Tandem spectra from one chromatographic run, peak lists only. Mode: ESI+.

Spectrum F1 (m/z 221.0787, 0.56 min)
221.080 100
171.005 15
214.175 14
201.062 12
149.009 12
131.008 11
195.017 6

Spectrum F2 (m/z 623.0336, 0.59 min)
623.033 100
245.937 58
247.931 47
540.004 41
243.941 40
393.970 36
246.922 31
477.991 31
475.982 29
287.948 28
331.955 27
289.944 26
351.960 26
558.015 25
455.986 25
241.946 20
269.935 16
285.955 16
267.939 15
227.923 14
248.915 14
413.978 13
311.945 13
371.969 13
415.966 12
349.967 12
264.930 11
373.968 11
329.957 11
250.912 11
265.948 11
353.955 10
183.952 10
244.923 10
212.914 10
333.943 8

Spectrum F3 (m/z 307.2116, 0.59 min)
171.014 100
223.120 90
239.112 36
121.009 29
224.119 27
155.019 24
173.015 20
172.020 18
153.006 17
137.007 16
223.152 15
244.012 11
119.000 11
164.985 10
122.014 9
241.730 9
305.249 9
156.021 8
214.036 8
206.019 7
241.127 7
242.018 7
228.868 6
302.049 6
172.953 6
154.990 5
289.196 5

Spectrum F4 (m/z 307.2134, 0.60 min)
171.013 100
307.212 88
223.119 47
239.112 45
224.128 17
153.003 11
289.204 11
155.021 11
260.917 11
105.067 9
112.050 9
107.085 9
137.007 8
125.030 8
182.917 8
173.013 7
247.090 7
130.995 7
139.021 7
152.985 7
228.107 7
267.082 7
209.059 6
122.999 6
138.013 6
255.043 5
240.113 5
305.207 5
137.987 5
288.156 5
242.878 4
287.235 4

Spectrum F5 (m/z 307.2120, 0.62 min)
171.015 100
307.212 60
223.116 29
239.113 28
155.016 16
131.004 14
138.012 10
172.008 10
186.016 9
119.000 8
132.089 8
156.023 8
173.038 8
170.870 7
273.055 7
144.996 6
166.928 6
170.962 6
100.116 6
137.015 6
112.047 5
221.106 5
209.949 5
269.178 5
305.126 5
139.026 5
239.061 5
305.160 4
173.010 4
224.113 4
305.251 3

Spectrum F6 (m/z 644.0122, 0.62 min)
644.016 100
560.384 15
595.562 13
490.271 12
366.074 11
168.062 11
407.069 11
527.084 11
476.367 10
286.027 10
203.051 9
305.106 9
319.900 9
581.683 9
156.931 9
364.950 9
455.217 9
472.033 9
526.530 9
602.497 9
210.920 9
248.038 9
278.955 9
463.813 9
416.985 8
545.135 8
150.929 8
228.021 8
240.834 8
383.730 8
388.250 8
404.796 8
422.824 8
365.157 7
403.928 7
472.915 7

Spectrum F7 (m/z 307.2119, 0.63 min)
223.118 100
171.014 91
307.209 57
155.021 47
239.114 45
153.004 44
172.995 17
138.007 17
172.010 17
137.004 15
121.014 14
134.007 12
241.105 11
264.143 11
89.066 11
156.065 10
156.014 10
186.996 10
259.043 10
221.083 9
250.040 9
225.101 8
211.031 8
245.881 8
104.981 8
224.047 8
224.119 8
285.146 8
112.992 7
165.046 7
177.008 7
213.943 7
249.983 7
218.986 7
130.158 6
151.095 6

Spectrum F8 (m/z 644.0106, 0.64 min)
644.011 100
234.073 18
511.902 16
484.916 15
299.934 15
120.985 14
480.991 13
527.000 13
604.649 11
316.885 11
413.253 11
482.132 11
629.288 10
426.176 9
149.006 9
231.971 9
249.893 9
463.067 9
566.931 9
453.151 9
526.501 9
301.112 8
270.772 8
463.948 8
551.520 8
518.838 7
534.830 7
370.826 6
483.808 6
549.263 5

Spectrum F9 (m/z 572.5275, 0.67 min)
526.512 100
527.012 32
149.015 25
246.921 25
547.467 17
310.948 15
215.013 14
545.934 14
254.998 14
258.994 13
288.984 13
480.957 13
565.959 13
307.949 13
287.858 12
162.856 12
167.024 12
256.979 12
354.999 12
364.757 12
263.158 11
288.056 11
425.183 10
454.895 10
191.923 10
241.053 10
303.023 10
258.972 9
535.511 9
340.929 9
342.873 9
222.078 8
287.760 8
416.851 8
424.881 7
130.999 7

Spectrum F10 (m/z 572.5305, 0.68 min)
526.502 100
527.000 17
149.012 11
535.514 11
319.936 10
561.537 10
507.994 10
254.995 9
221.080 8
360.940 8
428.983 7
251.028 7
448.987 7
453.952 7
151.022 7
427.963 7
527.045 7
274.993 6
403.006 6
219.011 6
229.006 6
240.957 6
509.258 6
223.049 6
286.974 6
304.916 6
398.041 6
328.958 6
335.081 6
209.076 5
322.935 5
408.964 5
411.106 5
431.935 5
165.000 5
224.989 5

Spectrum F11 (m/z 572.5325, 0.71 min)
526.501 100
441.997 14
284.330 12
412.981 12
315.069 12
238.965 11
390.930 11
249.148 11
527.017 11
547.516 11
452.087 10
208.970 10
298.908 10
459.917 9
495.274 9
445.135 9
545.929 9
254.999 8
507.492 8
189.003 8
258.994 8
382.949 8
413.938 8
164.992 7
250.985 7
186.989 7
565.967 7
167.027 7
191.025 7
259.906 7
247.930 6
270.994 6
418.872 6
321.931 6
398.718 6
221.067 4

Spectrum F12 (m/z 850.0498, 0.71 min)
808.003 100
808.992 17
245.935 12
451.942 10
676.976 10
236.950 9
676.002 9
359.940 8
693.992 8
299.920 8
257.020 7
850.042 7
242.935 7
95.007 7
247.926 7
243.946 7
397.908 7
339.940 6
385.238 6
684.304 6
807.934 6
532.434 6
543.963 6
333.989 6
152.992 5
155.979 5
169.947 5
183.949 5
227.915 5
402.905 5
477.977 5
655.953 5
808.280 5
246.921 5
319.112 5
357.945 5

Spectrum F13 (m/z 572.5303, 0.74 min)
526.510 100
527.011 37
535.480 18
527.521 16
257.942 15
391.966 15
270.994 15
464.822 15
516.506 13
207.017 13
375.335 13
565.948 13
190.959 12
433.954 12
149.013 12
185.943 12
247.932 10
535.969 10
211.024 10
220.019 10
243.001 10
224.983 9
228.908 9
335.189 9
462.843 9
238.967 9
341.890 9
451.917 9
168.025 9
321.241 9
485.214 9
425.188 8
132.955 8
166.025 8
290.909 8
240.984 7

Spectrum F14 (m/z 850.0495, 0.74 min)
808.002 100
809.013 43
675.975 38
245.935 37
227.924 21
850.040 20
444.793 18
246.924 17
230.933 17
153.983 16
563.965 15
292.920 14
194.950 13
574.014 13
239.084 12
600.542 12
505.329 12
358.983 11
309.929 11
340.929 10
221.945 10
261.946 10
282.881 10
315.931 10
362.943 10
299.921 10
452.898 10
588.877 10
653.285 10
288.000 9
431.948 9
432.810 9
631.046 9
216.952 9
460.987 9
610.217 9

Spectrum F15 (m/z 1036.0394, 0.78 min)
943.994 100
526.504 68
115.036 47
944.997 19
922.028 18
527.001 15
945.997 11
389.936 10
767.299 10
677.986 9
748.663 9
859.948 9
547.026 9
530.490 8
80.945 8
773.366 8
797.815 8
329.215 7
921.976 7
272.967 7
328.966 7
1036.030 7
118.086 6
351.889 6
402.837 6
540.992 6
698.665 6
167.024 6
789.966 6
173.036 6
225.034 6
321.937 6
469.958 6
923.011 6
947.127 6
385.236 5

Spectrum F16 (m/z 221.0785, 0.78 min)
221.079 100
151.112 9
121.084 7
185.987 7
199.018 7
131.005 7
121.027 6
169.034 6
190.979 6
159.120 5
105.035 5
168.008 5
181.070 4
215.934 4

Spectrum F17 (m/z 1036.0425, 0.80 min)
526.506 100
943.992 96
527.010 27
115.031 22
945.000 21
535.522 14
547.046 13
80.952 13
499.097 13
922.020 12
579.543 11
179.954 11
259.031 10
153.015 10
183.958 10
210.917 10
524.979 9
528.002 9
945.997 9
1010.674 9
267.988 9
526.429 9
526.749 9
535.474 9
810.830 9
149.010 8
566.960 8
779.576 8
789.993 8
266.996 8
578.783 8
588.961 8
528.513 8
269.978 7
284.052 7
433.464 7

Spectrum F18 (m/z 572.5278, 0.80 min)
526.503 100
527.003 24
149.012 21
535.511 18
144.987 17
323.326 15
210.977 14
406.990 14
460.737 14
527.511 13
507.502 13
526.796 13
172.027 12
458.196 12
134.995 10
560.816 10
186.993 10
203.887 10
275.925 9
240.990 9
537.333 9
456.461 9
459.992 9
375.121 8
536.024 8
255.002 8
525.842 8
546.981 8
547.020 8
276.165 7
464.963 7
321.925 7
520.673 7
526.303 7
565.957 6
444.971 5

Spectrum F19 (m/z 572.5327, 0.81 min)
526.506 100
527.002 39
240.983 17
259.015 16
346.862 16
142.982 14
219.021 14
182.970 13
366.882 13
527.476 13
539.145 12
164.977 12
203.045 12
399.472 12
303.111 12
299.990 11
449.932 11
256.985 10
347.974 10
130.997 10
318.952 10
325.697 10
561.498 10
298.907 10
233.037 9
250.947 9
535.495 9
418.920 9
478.185 9
265.037 8
254.960 8
401.001 8
537.003 8
348.874 8
404.941 8
254.989 7

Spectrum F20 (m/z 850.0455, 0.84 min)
808.003 100
245.935 19
808.987 17
524.984 9
269.943 9
131.959 9
313.952 8
556.866 8
335.955 8
246.922 7
227.931 7
254.973 7
267.941 7
675.988 7
656.454 7
232.918 7
115.034 6
267.104 6
646.826 6
283.935 6
612.826 6
701.580 6
265.930 6
252.973 5
451.954 5
563.968 5
342.933 5
623.785 5
678.962 5
148.977 5
256.958 5
564.964 5
810.007 5
182.962 5
258.923 5
319.934 5

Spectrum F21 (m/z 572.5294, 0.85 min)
526.510 100
527.005 25
535.505 21
454.929 15
454.458 15
221.075 13
223.043 13
413.975 13
526.757 13
254.996 12
332.222 11
511.252 11
149.012 10
268.931 10
276.976 10
414.892 10
212.917 10
408.935 10
444.487 10
466.524 10
524.627 10
131.002 9
442.940 9
167.020 9
315.012 9
375.830 9
395.967 9
236.991 8
270.974 8
245.937 8
565.947 8
185.947 8
192.888 8
252.972 8
529.510 8
225.922 7

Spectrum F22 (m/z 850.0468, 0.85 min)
807.996 100
850.057 20
675.966 19
809.001 18
249.905 7
583.966 7
431.942 6
629.904 6
169.120 6
319.927 6
496.859 6
504.824 6
609.768 6
388.976 6
189.942 5
212.916 5
316.821 5
328.968 5
412.831 5
778.720 5
276.994 5
153.989 5
229.275 5
230.927 5
506.995 5
809.868 5
329.933 5
345.936 5
358.920 5
445.983 5
721.972 5
315.929 4
322.950 4
655.955 4
263.938 4
286.946 4

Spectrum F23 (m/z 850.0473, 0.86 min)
807.996 100
808.991 18
245.935 12
675.979 9
809.073 8
599.574 8
563.972 7
226.914 6
368.023 6
430.165 6
235.975 5
266.930 5
440.006 5
668.743 5
115.038 5
210.920 5
328.945 5
471.961 5
246.925 5
185.954 5
440.985 5
233.984 5
705.220 5
299.925 4
582.964 4
778.031 4
319.940 4
326.865 4
333.987 4
763.752 4
193.968 4
366.968 4
371.119 4
174.041 4
431.934 4
693.826 4

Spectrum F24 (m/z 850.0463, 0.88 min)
808.002 100
675.974 14
809.009 14
245.936 13
290.886 10
613.398 9
808.941 9
273.032 8
205.922 8
253.021 7
695.970 7
418.879 7
850.044 7
244.973 6
281.976 6
183.950 6
360.794 6
199.966 6
324.925 6
355.963 6
590.978 6
760.758 6
232.031 6
247.922 6
563.951 6
809.245 6
243.046 5
314.034 5
417.906 5
195.010 5
248.914 5
359.948 5
598.751 5
623.697 5
199.022 5
339.935 5

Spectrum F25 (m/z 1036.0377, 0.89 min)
526.507 100
943.997 65
115.037 47
922.026 26
527.506 21
527.000 20
921.987 18
167.024 16
944.978 11
267.957 9
535.507 9
245.936 8
547.030 8
321.921 8
554.839 8
801.938 8
276.974 7
312.953 7
442.496 7
470.930 7
681.372 7
823.516 7
1014.959 7
267.018 6
359.037 6
115.017 6
342.975 6
413.904 6
537.072 6
558.813 6
149.014 6
166.994 6
678.981 6
790.973 6
842.606 6
203.060 5

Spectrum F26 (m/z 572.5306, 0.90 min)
526.500 100
526.996 31
509.269 17
453.953 17
295.861 15
112.986 14
261.008 13
274.978 13
444.022 13
462.911 13
437.902 12
149.006 12
221.083 12
382.976 12
527.476 12
320.101 11
250.900 11
366.878 11
265.197 10
488.205 10
207.922 10
227.015 10
230.999 10
303.106 10
450.952 10
457.021 10
214.984 9
353.020 9
395.142 9
541.174 9
228.992 9
268.922 9
397.851 9
409.178 9
476.059 9
511.268 9

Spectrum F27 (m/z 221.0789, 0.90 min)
221.082 100
125.010 8
111.039 8
181.926 7
184.959 7
175.028 7
105.071 6
216.997 6
184.998 6
206.979 6
137.012 5
179.108 5
122.013 4

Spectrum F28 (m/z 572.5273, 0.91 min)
526.509 100
274.991 18
535.509 17
149.012 15
527.005 14
153.008 9
167.011 9
399.950 9
509.262 8
254.962 8
131.003 7
433.508 7
122.973 6
299.925 6
423.154 6
527.502 6
546.837 6
239.041 6
339.171 6
240.805 6
374.311 6
214.866 6
339.102 6
527.148 6
221.080 5
246.928 5
365.825 5
118.997 5
442.180 5
520.059 5
409.147 4
491.179 4
296.087 4
472.947 4
322.973 4
545.760 3

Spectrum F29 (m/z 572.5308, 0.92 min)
526.505 100
526.997 26
245.940 12
149.008 12
167.021 10
392.942 10
374.957 9
442.898 9
526.727 9
532.612 9
369.282 9
185.038 8
317.174 8
434.214 8
457.507 8
167.941 8
461.920 7
536.016 7
232.870 7
515.340 7
231.872 6
265.925 6
565.964 6
116.985 6
229.919 6
411.202 6
474.923 6
545.924 6
460.962 6
516.148 6
538.303 6
547.530 6
214.980 5
240.973 5
262.946 5
314.995 5

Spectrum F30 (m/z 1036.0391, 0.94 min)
526.506 100
943.995 72
115.035 31
944.998 26
922.007 19
527.009 15
396.718 9
677.972 9
790.984 9
309.015 8
538.883 7
113.100 7
395.995 7
588.010 7
660.566 7
116.106 7
482.749 6
551.805 6
539.793 6
790.006 6
229.922 5
277.987 5
503.106 5
536.006 5
968.430 5
321.920 5
825.762 5
131.002 5
149.011 5
265.217 5
498.466 5
610.762 5
116.068 5
268.978 5
587.724 5
634.105 5

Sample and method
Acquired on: maXis 4G
Sample: run type: blank
Project: AMG Bloom Attack
Keywords: bacteria, cultures, bloom
